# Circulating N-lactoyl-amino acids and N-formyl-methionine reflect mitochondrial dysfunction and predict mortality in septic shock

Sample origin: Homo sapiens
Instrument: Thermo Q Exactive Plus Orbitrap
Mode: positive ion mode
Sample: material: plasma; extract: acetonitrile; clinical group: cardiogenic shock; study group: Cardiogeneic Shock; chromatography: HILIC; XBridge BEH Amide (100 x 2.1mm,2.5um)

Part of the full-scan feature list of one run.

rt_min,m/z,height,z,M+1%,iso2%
5.03,99.067,1.3e5,-,-,-
5.05,158.092,7.0e5,-,-,-
5.05,166.084,7.0e5,-,-,-
5.05,195.074,5.8e5,-,-,-
5.05,203.042,5.6e5,-,-,-
5.05,209.061,4.0e5,-,-,-
5.05,408.074,3.7e5,-,-,-
5.05,98.060,2.4e5,-,-,-
5.05,414.094,2.4e5,-,-,-
5.05,189.087,1.7e5,-,-,-
5.05,443.166,1.6e5,-,-,-
5.05,115.392,1.6e5,-,-,-
5.05,176.105,1.2e5,-,-,-
5.05,477.213,1.2e5,-,-,-
5.05,572.235,1.1e5,-,-,-
5.05,227.044,1.1e5,-,-,-
5.05,98.071,1.1e5,-,-,-
5.05,457.162,1.0e5,-,-,-
5.05,210.073,8.1e4,-,-,-
5.07,395.156,8.5e5,-,-,-
5.07,157.097,5.2e5,-,-,-
5.07,124.043,4.6e5,-,-,-
5.07,129.103,4.0e5,-,-,-
5.07,403.142,3.4e5,-,-,-
5.07,145.097,2.7e5,-,-,-
5.07,199.069,2.6e5,-,-,-
5.07,84.044,2.4e5,-,-,-
5.07,150.000,1.9e5,-,-,-
5.07,116.755,1.7e5,-,-,-
5.07,71.062,1.2e5,-,-,-
5.07,200.035,1.2e5,-,-,-
5.07,74.024,8.9e4,-,-,-
5.08,648.336,8.2e5,1,31,-
5.08,391.102,6.8e5,1,19,-
5.08,221.063,5.2e5,-,-,-
5.08,178.053,5.0e5,-,-,-
5.08,643.379,4.2e5,-,-,-
5.08,130.050,3.6e5,-,-,-
5.08,270.077,3.3e5,-,-,-
5.08,219.048,2.2e5,-,-,-
5.08,418.132,1.8e5,-,-,-
5.08,218.093,1.6e5,-,-,-
5.08,227.064,1.2e5,-,-,-
5.08,70.063,7.7e4,-,-,-
5.10,225.047,1.2e6,-,-,-
5.10,261.088,9.7e5,-,-,-
5.10,136.076,8.8e5,-,-,-
5.10,397.122,8.6e5,1,15,-
5.10,165.055,8.0e5,1,11,-
5.10,359.124,3.9e5,1,16,-
5.10,295.129,3.4e5,-,-,-
5.10,174.087,3.1e5,-,-,-
5.10,227.083,3.1e5,-,-,-
5.10,174.124,3.1e5,-,-,-
5.10,169.058,2.2e5,-,-,-
5.10,388.133,1.7e5,-,-,-
5.10,541.083,1.5e5,-,-,-
5.10,147.045,1.5e5,-,-,-
5.10,98.035,1.3e5,-,-,-
5.10,354.169,1.2e5,-,-,-
5.10,103.050,1.1e5,-,-,-
5.10,200.997,1.0e5,-,-,-
5.10,224.043,9.4e4,-,-,-
5.12,240.096,9.5e5,-,-,-
5.12,243.095,7.4e5,-,-,-
5.12,239.106,4.7e5,-,-,-
5.12,218.114,4.2e5,-,-,-
5.12,509.163,4.0e5,-,-,-
5.12,150.077,3.8e5,-,-,-
5.12,210.110,3.4e5,-,-,-
5.12,221.113,2.7e5,-,-,-
5.12,86.060,2.7e5,-,-,-
5.12,626.354,2.6e5,-,-,-
5.12,201.087,2.6e5,-,-,-
5.12,142.063,2.5e5,-,-,-
5.12,220.118,2.1e5,-,-,-
5.12,155.043,1.6e5,-,-,-
5.12,203.021,1.1e5,-,-,-
5.12,209.092,8.5e4,-,-,-
5.12,95.049,7.9e4,-,-,-
5.12,89.035,6.8e4,-,-,-
5.12,179.043,6.5e4,-,-,-
5.14,204.087,7.6e5,-,-,-
5.14,119.016,6.4e5,-,-,-
5.14,197.053,4.7e5,-,-,-
5.14,138.055,2.7e5,-,-,-
5.14,186.076,2.1e5,-,-,-
5.14,133.061,1.9e5,-,-,-
5.14,87.044,1.7e5,-,-,-
5.14,160.060,1.3e5,-,-,-
5.14,203.087,9.3e4,-,-,-
5.14,191.139,8.5e4,-,-,-
5.14,126.091,7.4e4,-,-,-
5.14,194.048,6.7e4,-,-,-
5.16,85.028,1.0e6,-,-,-
5.16,318.131,1.0e6,-,-,-
5.16,161.092,9.2e5,-,-,-
5.16,89.042,7.1e5,-,-,-
5.16,150.058,6.2e5,-,-,-
5.16,97.028,4.7e5,-,-,-
